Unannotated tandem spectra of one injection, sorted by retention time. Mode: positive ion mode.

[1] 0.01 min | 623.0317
(623.031,100)
(558.016,26)
(540.992,12)
(540.002,74)
(477.988,26)
(393.973,24)
(353.958,13)

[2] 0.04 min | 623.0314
(623.032,100)
(558.016,41)
(540.005,81)
(477.988,20)
(475.997,15)
(455.975,16)
(413.983,17)
(393.972,13)
(331.956,10)

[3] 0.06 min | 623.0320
(623.030,100)
(558.022,28)
(541.013,18)
(540.009,96)
(477.989,19)
(475.995,17)
(455.977,23)
(415.969,15)
(413.978,18)
(393.969,15)

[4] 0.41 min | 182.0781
(136.072,11)
(119.071,5)
(119.045,30)
(107.044,41)
(95.044,37)
(92.052,13)
(91.049,100)
(77.034,7)

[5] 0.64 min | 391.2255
(360.224,30)
(315.164,30)
(284.121,38)
(258.140,21)
(244.127,26)
(243.132,22)
(226.118,19)
(216.098,30)
(205.115,74)
(201.119,20)
(197.124,18)
(187.103,23)
(187.067,22)
(186.120,18)
(185.162,70)
(185.126,36)
(185.088,39)
(173.125,33)
(169.092,30)
(167.078,26)
(159.109,21)
(159.074,22)
(157.130,42)
(157.096,44)
(147.108,45)
(143.114,18)
(141.097,41)
(136.073,17)
(132.098,22)
(130.081,38)
(129.098,100)
(129.060,22)
(118.082,20)
(102.050,22)
(86.091,73)
(84.075,37)

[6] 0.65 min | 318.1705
(316.212,18)
(290.160,15)
(258.143,24)
(251.146,32)
(240.130,34)
(237.132,78)
(229.154,21)
(223.153,21)
(220.106,30)
(216.122,29)
(209.136,18)
(201.121,29)
(189.121,20)
(178.129,19)
(173.125,13)
(171.104,12)
(166.057,37)
(160.076,13)
(159.073,45)
(158.089,14)
(156.073,17)
(147.109,30)
(147.042,16)
(143.113,26)
(141.062,23)
(136.072,71)
(132.097,36)
(130.082,26)
(129.099,100)
(119.044,24)
(116.064,18)
(110.066,73)
(102.049,22)
(86.091,13)
(84.075,31)
(84.038,13)

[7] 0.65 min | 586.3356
(586.335,100)
(584.257,3)
(583.340,3)
(578.334,3)
(577.332,5)
(537.302,4)
(536.805,5)
(481.265,5)
(480.761,17)
(480.261,32)
(461.267,2)
(438.238,5)
(437.244,10)
(436.744,22)
(401.200,5)
(371.201,7)
(358.171,5)
(352.205,3)
(351.203,10)
(344.181,5)
(323.204,11)
(300.191,8)
(252.131,10)
(244.163,3)
(229.149,3)
(227.100,3)
(215.136,4)
(214.157,4)
(213.158,19)
(197.124,3)
(185.162,22)
(185.088,4)
(156.075,2)
(155.077,5)
(129.098,3)
(127.081,4)

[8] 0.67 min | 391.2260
(360.221,22)
(315.168,20)
(284.122,35)
(258.143,31)
(244.129,32)
(243.131,24)
(231.093,24)
(226.116,38)
(216.094,47)
(213.084,26)
(205.116,94)
(201.120,22)
(197.124,25)
(195.072,27)
(187.104,44)
(187.067,20)
(186.122,20)
(185.161,51)
(185.126,50)
(185.090,35)
(169.093,23)
(167.077,26)
(159.109,45)
(159.073,38)
(157.129,49)
(157.094,49)
(147.110,52)
(132.097,29)
(131.077,20)
(130.082,29)
(129.098,100)
(120.076,26)
(118.082,28)
(110.066,24)
(86.091,79)
(84.076,22)

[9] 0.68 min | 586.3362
(586.339,100)
(584.351,5)
(583.332,4)
(577.331,7)
(568.283,4)
(537.298,4)
(536.805,4)
(485.242,3)
(484.278,6)
(481.259,5)
(480.762,10)
(480.263,22)
(472.241,5)
(471.746,3)
(471.248,8)
(461.260,3)
(438.230,4)
(437.245,16)
(436.747,25)
(431.208,5)
(401.205,5)
(358.165,7)
(355.150,3)
(351.203,7)
(344.177,16)
(300.190,9)
(252.131,3)
(229.154,4)
(215.140,5)
(213.156,16)
(201.120,5)
(186.163,5)
(185.162,15)
(155.078,4)
(130.083,4)
(127.081,5)

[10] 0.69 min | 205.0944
(170.056,15)
(158.081,5)
(155.061,6)
(146.055,18)
(145.076,4)
(144.073,27)
(143.069,64)
(142.061,43)
(140.045,6)
(134.055,6)
(132.075,23)
(130.061,37)
(127.048,4)
(119.065,7)
(118.060,100)
(117.053,45)
(116.054,11)
(115.049,57)
(105.067,4)
(103.050,7)
(91.050,42)

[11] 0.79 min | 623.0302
(623.033,100)
(558.017,27)
(541.006,19)
(540.009,62)
(477.993,17)
(476.032,11)
(455.987,21)
(393.965,12)
(351.952,11)
(130.102,11)

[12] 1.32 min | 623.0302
(623.036,81)
(602.019,10)
(559.022,8)
(558.015,23)
(541.004,11)
(540.006,100)
(525.195,5)
(519.688,6)
(477.990,46)
(475.992,34)
(456.999,7)
(455.990,36)
(444.213,7)
(415.971,18)
(413.978,18)
(410.770,6)
(398.979,7)
(394.477,6)
(393.974,48)
(372.954,6)
(353.956,8)
(352.943,17)
(351.956,7)
(331.950,10)
(316.936,6)
(311.960,7)
(292.976,6)
(291.936,10)
(289.947,6)
(274.911,6)
(272.968,6)
(266.993,5)
(248.980,8)
(227.923,6)
(208.970,6)
(99.989,9)

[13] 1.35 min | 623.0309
(623.032,100)
(559.027,5)
(558.018,18)
(541.003,18)
(540.005,82)
(539.933,6)
(478.991,10)
(477.991,29)
(475.995,11)
(475.144,4)
(455.992,18)
(416.958,10)
(415.973,19)
(413.979,10)
(411.981,6)
(406.830,5)
(393.970,18)
(391.974,5)
(381.170,4)
(374.965,6)
(371.964,7)
(354.938,7)
(353.010,4)
(352.931,6)
(349.968,5)
(346.930,5)
(333.956,11)
(331.949,6)
(329.956,5)
(291.939,5)
(290.926,5)
(290.005,4)
(205.064,5)
(168.006,5)
(125.986,5)
(84.037,4)

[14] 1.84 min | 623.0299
(623.032,78)
(617.603,4)
(558.024,23)
(541.006,16)
(540.002,100)
(482.973,6)
(478.989,8)
(477.989,48)
(475.995,20)
(469.259,5)
(455.988,21)
(435.976,4)
(415.971,14)
(413.976,5)
(393.971,16)
(381.023,4)
(354.952,5)
(353.944,7)
(351.962,5)
(351.140,5)
(349.971,7)
(331.949,4)
(330.158,5)
(314.870,5)
(311.942,6)
(303.096,6)
(288.017,5)
(281.139,4)
(280.138,6)
(248.007,4)
(212.922,9)
(188.006,9)
(185.943,5)
(185.090,5)
(167.955,6)
(142.928,5)

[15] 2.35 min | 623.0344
(623.033,69)
(559.058,4)
(558.024,18)
(541.006,14)
(540.007,100)
(514.836,6)
(493.992,7)
(484.779,4)
(478.991,5)
(477.985,13)
(476.998,6)
(476.004,5)
(457.991,5)
(455.985,5)
(446.288,5)
(416.960,5)
(415.966,14)
(414.001,8)
(413.965,12)
(393.974,16)
(375.972,4)
(373.967,8)
(353.959,5)
(351.955,5)
(331.960,7)
(329.971,5)
(328.125,5)
(319.092,4)
(308.021,4)
(303.165,6)
(289.938,7)
(284.168,6)
(274.945,6)
(230.920,4)
(204.971,5)
(189.969,5)

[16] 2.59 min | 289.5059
(276.119,14)
(275.113,68)
(262.105,18)
(261.096,100)
(260.113,6)
(258.113,14)
(257.098,25)
(247.116,19)
(246.101,16)
(245.106,31)
(243.141,6)
(230.112,17)
(229.105,16)
(228.139,6)
(225.126,9)
(217.109,7)
(216.128,7)
(210.114,6)
(209.085,7)
(199.107,7)
(198.063,6)
(175.116,30)
(168.116,6)
(142.122,9)
(139.087,6)
(137.057,6)
(136.070,16)
(130.103,9)
(129.096,33)
(125.099,6)
(124.067,5)
(123.060,21)
(101.104,6)
(95.057,10)
(86.090,6)
(84.076,15)

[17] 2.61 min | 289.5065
(276.120,19)
(275.113,98)
(262.101,17)
(261.097,100)
(259.113,7)
(258.107,11)
(257.100,38)
(253.159,6)
(251.153,6)
(247.119,15)
(246.160,7)
(246.100,8)
(245.101,79)
(233.103,10)
(230.113,12)
(229.104,12)
(217.107,12)
(216.126,8)
(202.119,11)
(201.120,11)
(187.096,10)
(181.078,7)
(175.114,23)
(161.089,6)
(158.088,14)
(136.071,18)
(130.098,7)
(129.099,26)
(124.064,7)
(123.063,19)
(116.068,6)
(112.081,10)
(110.071,6)
(86.095,8)
(84.076,16)
(81.038,9)

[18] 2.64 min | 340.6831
(331.201,9)
(314.169,8)
(311.198,9)
(275.029,8)
(259.147,10)
(254.174,8)
(248.164,35)
(230.149,11)
(227.064,8)
(222.130,8)
(208.117,19)
(207.111,100)
(199.111,9)
(197.103,11)
(195.086,11)
(192.081,11)
(191.089,8)
(185.096,8)
(183.105,8)
(181.094,29)
(173.087,8)
(171.115,16)
(162.089,20)
(159.090,13)
(147.112,14)
(140.066,8)
(133.067,8)
(130.105,18)
(130.081,51)
(129.098,50)
(120.075,76)
(115.098,10)
(111.070,16)
(110.067,19)
(103.047,8)
(84.074,20)

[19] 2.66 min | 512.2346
(507.653,10)
(477.550,12)
(476.226,11)
(471.715,14)
(470.995,11)
(447.207,10)
(439.158,26)
(409.240,10)
(409.201,11)
(408.189,15)
(395.198,12)
(312.155,10)
(279.102,12)
(275.122,13)
(267.154,10)
(267.108,12)
(252.134,11)
(249.160,10)
(247.136,12)
(245.078,16)
(239.116,18)
(234.113,10)
(229.154,46)
(229.112,11)
(228.133,10)
(215.135,13)
(194.097,11)
(187.139,15)
(187.067,15)
(156.071,12)
(138.060,20)
(136.078,10)
(129.097,30)
(120.075,17)
(116.067,100)
(110.066,84)

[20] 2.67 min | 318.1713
(316.173,16)
(290.158,13)
(276.149,10)
(266.121,9)
(258.141,12)
(252.156,10)
(251.149,29)
(240.130,34)
(239.148,24)
(237.133,100)
(231.102,11)
(227.105,22)
(223.151,20)
(220.099,14)
(216.124,14)
(209.135,22)
(199.105,16)
(188.067,17)
(181.094,13)
(175.116,10)
(167.082,9)
(166.059,24)
(164.113,19)
(155.088,11)
(147.110,17)
(136.074,52)
(130.105,15)
(130.083,21)
(129.098,58)
(119.045,19)
(110.066,77)
(102.052,11)
(95.056,13)
(91.046,10)
(84.075,15)
(84.038,13)

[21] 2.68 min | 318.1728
(311.213,8)
(276.153,12)
(259.145,9)
(258.144,20)
(251.146,45)
(241.128,9)
(240.129,19)
(239.146,14)
(238.135,14)
(237.132,84)
(231.096,12)
(228.119,7)
(227.098,11)
(223.152,28)
(220.104,26)
(209.142,17)
(176.116,8)
(167.078,13)
(167.064,9)
(166.057,35)
(164.114,22)
(157.097,10)
(151.083,10)
(148.046,8)
(147.110,16)
(137.073,10)
(136.072,60)
(130.081,20)
(129.097,41)
(122.065,8)
(120.075,18)
(119.043,9)
(110.067,100)
(107.043,7)
(86.088,12)
(84.075,19)

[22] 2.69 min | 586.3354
(586.336,100)
(578.812,3)
(577.834,4)
(577.333,7)
(537.800,4)
(537.299,2)
(536.805,7)
(527.946,3)
(481.263,7)
(480.760,20)
(480.262,52)
(471.249,4)
(462.261,4)
(437.748,6)
(437.244,20)
(436.745,31)
(378.691,2)
(371.220,3)
(344.177,3)
(301.198,3)
(300.188,11)
(297.156,3)
(284.122,4)
(239.118,3)
(227.098,5)
(214.162,3)
(213.159,19)
(201.119,6)
(186.164,3)
(185.163,23)
(185.086,3)
(169.094,5)
(157.091,5)
(147.108,3)
(136.059,3)
(129.098,3)

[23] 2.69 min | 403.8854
(395.728,11)
(381.189,19)
(380.198,22)
(371.681,11)
(352.223,16)
(350.218,54)
(337.178,16)
(331.113,11)
(316.171,18)
(315.178,13)
(291.144,10)
(290.160,16)
(267.103,11)
(252.136,13)
(251.148,28)
(241.128,17)
(240.133,23)
(239.147,21)
(237.132,100)
(223.145,15)
(220.101,17)
(215.138,11)
(213.086,14)
(209.134,52)
(199.105,11)
(197.124,20)
(182.083,15)
(167.061,12)
(166.059,36)
(164.112,12)
(159.093,20)
(136.072,24)
(129.097,60)
(111.067,12)
(110.066,45)
(85.043,10)

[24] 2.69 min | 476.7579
(476.758,50)
(466.276,14)
(451.264,18)
(433.245,15)
(427.723,21)
(427.221,55)
(408.114,14)
(356.142,15)
(352.202,12)
(350.217,23)
(328.142,19)
(261.131,13)
(258.146,19)
(251.151,21)
(244.091,15)
(243.134,11)
(240.130,13)
(238.138,13)
(237.133,100)
(227.103,16)
(223.149,13)
(221.105,15)
(220.103,45)
(217.150,15)
(209.136,20)
(201.123,16)
(199.110,12)
(195.112,12)
(167.055,12)
(166.058,40)
(164.113,16)
(147.108,19)
(129.096,41)
(110.065,18)
(102.047,12)
(86.092,13)

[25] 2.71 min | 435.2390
(433.220,23)
(397.220,16)
(396.220,22)
(358.207,30)
(356.153,8)
(341.182,12)
(325.186,31)
(286.153,10)
(282.186,9)
(251.110,10)
(244.162,46)
(232.112,8)
(232.096,9)
(231.096,46)
(227.155,9)
(227.099,8)
(226.151,12)
(215.138,11)
(213.087,16)
(203.100,100)
(201.120,10)
(195.069,10)
(187.068,12)
(186.077,11)
(185.089,20)
(183.145,9)
(173.085,9)
(169.089,9)
(168.059,12)
(166.084,12)
(159.079,10)
(140.066,39)
(129.100,17)
(120.075,14)
(118.085,8)
(115.079,10)

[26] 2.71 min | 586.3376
(586.334,100)
(584.315,14)
(580.287,9)
(577.336,11)
(568.357,8)
(561.528,8)
(544.699,7)
(521.229,10)
(499.588,7)
(480.767,15)
(480.267,37)
(473.232,8)
(454.236,9)
(449.739,8)
(442.911,9)
(440.051,9)
(437.243,18)
(436.750,33)
(429.169,9)
(344.175,24)
(326.166,8)
(300.196,8)
(240.091,8)
(235.095,7)
(234.109,8)
(228.179,11)
(227.105,8)
(226.117,11)
(215.145,13)
(213.155,25)
(187.104,13)
(185.163,22)
(147.104,8)
(129.097,12)
(116.066,16)
(84.043,12)

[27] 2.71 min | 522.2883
(522.284,12)
(520.238,100)
(513.291,10)
(416.717,21)
(416.206,17)
(412.218,11)
(407.201,7)
(373.197,8)
(372.696,42)
(371.151,12)
(350.189,12)
(348.131,7)
(300.190,30)
(295.178,8)
(294.180,37)
(293.113,7)
(270.144,9)
(259.090,8)
(256.127,7)
(244.129,15)
(241.079,8)
(231.095,14)
(230.072,10)
(216.105,9)
(215.142,10)
(214.156,15)
(213.156,48)
(202.125,7)
(186.165,10)
(185.162,75)
(185.089,8)
(171.072,14)
(147.109,28)
(129.098,24)
(120.075,17)
(86.092,8)

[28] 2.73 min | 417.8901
(385.211,20)
(337.194,14)
(319.137,50)
(270.143,21)
(266.159,37)
(257.123,23)
(240.126,21)
(231.166,33)
(215.136,17)
(212.099,13)
(209.100,36)
(201.122,32)
(189.120,13)
(189.083,20)
(187.142,15)
(186.086,100)
(185.125,31)
(183.113,16)
(181.104,27)
(171.073,37)
(161.090,24)
(159.110,13)
(158.087,24)
(157.092,27)
(156.074,67)
(143.111,20)
(143.079,27)
(141.066,29)
(138.065,15)
(136.072,29)
(129.100,58)
(129.061,19)
(120.076,42)
(116.067,16)
(110.066,39)
(87.049,28)

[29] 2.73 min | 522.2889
(520.239,35)
(499.251,8)
(463.742,8)
(461.151,7)
(416.709,8)
(416.216,27)
(412.223,10)
(407.201,8)
(390.126,9)
(372.695,26)
(371.157,18)
(358.166,10)
(349.159,8)
(323.159,9)
(300.191,20)
(294.180,17)
(288.158,8)
(284.120,8)
(282.179,7)
(271.143,8)
(256.126,11)
(241.078,8)
(231.092,10)
(214.157,10)
(213.157,69)
(189.091,9)
(186.167,12)
(185.162,100)
(185.089,11)
(167.079,7)
(166.089,7)
(147.107,7)
(130.084,7)
(129.097,13)
(120.076,7)
(118.080,8)

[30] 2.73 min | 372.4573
(366.174,14)
(351.199,14)
(328.148,12)
(294.143,12)
(270.188,13)
(266.162,12)
(258.138,20)
(255.145,14)
(252.112,13)
(247.109,11)
(243.130,11)
(240.130,24)
(237.135,12)
(234.119,18)
(229.155,13)
(225.113,17)
(222.117,21)
(215.137,21)
(212.132,17)
(209.097,26)
(201.123,50)
(197.125,19)
(181.104,31)
(176.078,12)
(173.125,29)
(167.085,16)
(157.058,14)
(156.099,13)
(138.062,15)
(136.082,12)
(132.096,15)
(129.099,87)
(120.105,13)
(110.067,100)
(85.077,12)
(84.075,21)

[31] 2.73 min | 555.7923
(555.792,100)
(554.248,8)
(548.684,7)
(547.789,6)
(526.300,7)
(509.457,7)
(497.752,9)
(497.259,12)
(474.737,7)
(462.228,11)
(461.737,15)
(457.185,7)
(430.748,6)
(409.233,7)
(391.168,7)
(363.735,7)
(357.138,7)
(354.089,6)
(352.206,9)
(327.207,8)
(303.107,12)
(290.159,8)
(279.102,7)
(258.102,8)
(251.149,29)
(240.134,14)
(231.117,7)
(230.111,40)
(224.159,9)
(223.150,22)
(214.117,6)
(212.100,6)
(197.126,9)
(188.072,6)
(119.044,7)
(84.073,8)

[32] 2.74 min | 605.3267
(605.327,100)
(603.323,13)
(603.259,6)
(602.807,6)
(596.334,7)
(569.265,6)
(556.286,6)
(555.793,20)
(546.787,6)
(532.789,6)
(523.934,8)
(485.903,6)
(484.756,6)
(483.306,6)
(480.244,7)
(476.908,7)
(473.189,8)
(452.268,14)
(451.269,27)
(433.255,6)
(427.490,7)
(388.100,7)
(388.072,7)
(358.159,6)
(357.181,6)
(351.213,5)
(350.220,23)
(279.137,7)
(243.127,5)
(240.096,5)
(237.131,32)
(220.102,8)
(166.059,14)
(159.073,6)
(116.068,7)
(86.092,6)

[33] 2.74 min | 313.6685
(293.148,12)
(291.081,7)
(277.114,10)
(275.168,8)
(266.161,7)
(266.127,7)
(263.140,7)
(229.135,11)
(212.097,10)
(209.103,15)
(197.130,7)
(195.081,12)
(192.074,16)
(188.069,9)
(184.103,8)
(181.146,9)
(181.102,9)
(173.085,9)
(169.056,11)
(157.134,11)
(157.082,7)
(156.073,35)
(149.065,7)
(143.114,7)
(141.064,13)
(136.082,18)
(136.032,7)
(129.098,53)
(129.060,10)
(120.075,19)
(112.082,13)
(110.067,100)
(90.050,8)
(86.090,17)
(84.077,12)
(84.040,7)

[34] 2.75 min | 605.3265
(605.324,100)
(603.331,5)
(596.323,5)
(571.270,5)
(556.296,9)
(555.979,5)
(555.787,12)
(547.280,5)
(546.788,5)
(533.291,8)
(503.271,5)
(502.285,7)
(497.253,6)
(484.254,14)
(456.247,5)
(451.264,17)
(388.094,8)
(355.172,5)
(351.215,16)
(350.219,36)
(341.178,6)
(291.142,9)
(238.133,8)
(237.133,55)
(229.144,5)
(229.116,5)
(223.157,6)
(220.106,17)
(209.133,10)
(171.105,4)
(166.060,17)
(159.076,6)
(129.097,6)
(118.087,6)
(116.066,6)
(110.064,7)

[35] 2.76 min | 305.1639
(294.179,11)
(277.153,11)
(276.143,13)
(275.109,18)
(264.097,10)
(261.107,11)
(255.024,11)
(253.049,10)
(247.135,11)
(245.112,10)
(226.116,11)
(222.902,9)
(209.144,11)
(209.088,23)
(208.099,11)
(203.022,10)
(188.069,16)
(184.106,18)
(179.084,10)
(178.127,15)
(174.127,19)
(173.126,21)
(159.102,9)
(141.096,21)
(136.075,10)
(129.129,13)
(129.098,100)
(125.107,10)
(123.072,9)
(120.076,16)
(112.081,15)
(111.111,16)
(110.065,17)
(103.054,10)
(86.090,14)
(84.075,44)

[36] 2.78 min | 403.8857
(380.189,18)
(369.171,7)
(362.185,7)
(356.142,6)
(352.200,16)
(351.221,13)
(350.216,63)
(345.175,7)
(324.203,8)
(316.175,12)
(290.158,12)
(258.143,7)
(252.151,6)
(251.149,28)
(240.133,36)
(238.134,11)
(237.132,100)
(233.138,6)
(227.100,13)
(223.153,19)
(220.107,27)
(215.136,10)
(209.137,23)
(199.106,16)
(166.058,49)
(164.117,9)
(159.077,7)
(153.099,7)
(131.076,9)
(129.098,68)
(111.073,6)
(110.067,41)
(102.050,11)
(86.092,11)
(84.076,14)
(84.040,6)

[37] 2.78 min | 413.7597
(413.760,43)
(412.218,14)
(405.239,30)
(399.175,14)
(390.762,23)
(386.238,14)
(381.262,18)
(355.214,23)
(298.183,33)
(296.166,14)
(287.153,14)
(262.189,18)
(254.189,16)
(254.158,14)
(253.164,28)
(249.095,20)
(244.161,22)
(226.155,16)
(225.093,14)
(215.136,100)
(212.165,16)
(211.144,24)
(201.119,25)
(198.130,17)
(187.107,17)
(186.084,15)
(173.090,19)
(136.070,21)
(132.099,17)
(132.078,14)
(129.098,70)
(121.079,16)
(120.076,20)
(110.066,29)
(102.053,14)
(84.076,16)

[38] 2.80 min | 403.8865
(398.206,5)
(380.191,12)
(356.147,6)
(352.198,9)
(351.219,6)
(351.164,4)
(350.217,46)
(336.161,4)
(334.183,8)
(327.166,5)
(324.202,6)
(316.177,7)
(309.153,4)
(290.159,8)
(279.143,4)
(258.142,8)
(251.148,18)
(240.134,22)
(238.135,7)
(237.132,100)
(227.101,13)
(223.152,10)
(220.107,19)
(209.137,14)
(199.105,8)
(195.108,4)
(180.110,7)
(166.058,42)
(164.115,4)
(159.075,4)
(153.100,5)
(129.098,43)
(118.082,5)
(110.067,28)
(86.092,4)
(84.075,10)

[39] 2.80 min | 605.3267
(605.326,100)
(603.334,5)
(596.320,6)
(586.285,3)
(556.802,5)
(556.288,5)
(555.789,11)
(547.286,4)
(546.788,9)
(511.277,7)
(502.763,3)
(502.268,4)
(484.241,7)
(452.263,4)
(451.266,18)
(433.255,3)
(404.252,5)
(380.193,5)
(352.187,3)
(351.217,4)
(350.218,24)
(251.147,4)
(238.137,6)
(237.132,47)
(227.100,3)
(223.151,3)
(220.105,11)
(215.135,3)
(209.136,9)
(189.121,3)
(171.111,3)
(166.058,16)
(159.070,3)
(131.079,4)
(129.100,3)
(110.067,5)

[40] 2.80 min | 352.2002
(338.183,34)
(321.157,17)
(269.156,35)
(217.079,20)
(216.133,29)
(213.155,20)
(198.121,20)
(192.071,17)
(192.043,36)
(189.085,27)
(187.142,86)
(185.161,16)
(175.115,45)
(174.052,34)
(173.126,58)
(171.073,29)
(170.057,17)
(165.059,16)
(161.088,27)
(161.042,19)
(160.040,23)
(157.072,19)
(156.072,100)
(143.077,18)
(142.120,23)
(136.070,25)
(130.060,25)
(129.098,68)
(119.065,18)
(118.058,20)
(116.066,72)
(114.032,19)
(110.067,70)
(106.059,68)
(101.065,29)
(86.091,38)

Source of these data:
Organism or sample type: Homo sapiens
Acquired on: maXis
Preparation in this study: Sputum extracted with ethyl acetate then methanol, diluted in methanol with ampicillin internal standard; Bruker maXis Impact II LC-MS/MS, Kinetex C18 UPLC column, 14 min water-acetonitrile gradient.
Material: sputum
Method: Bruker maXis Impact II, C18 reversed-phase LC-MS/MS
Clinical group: cystic fibrosis
Extract: ethyl acetate and methanol
Study: Longitudinal CF Sputum Samples
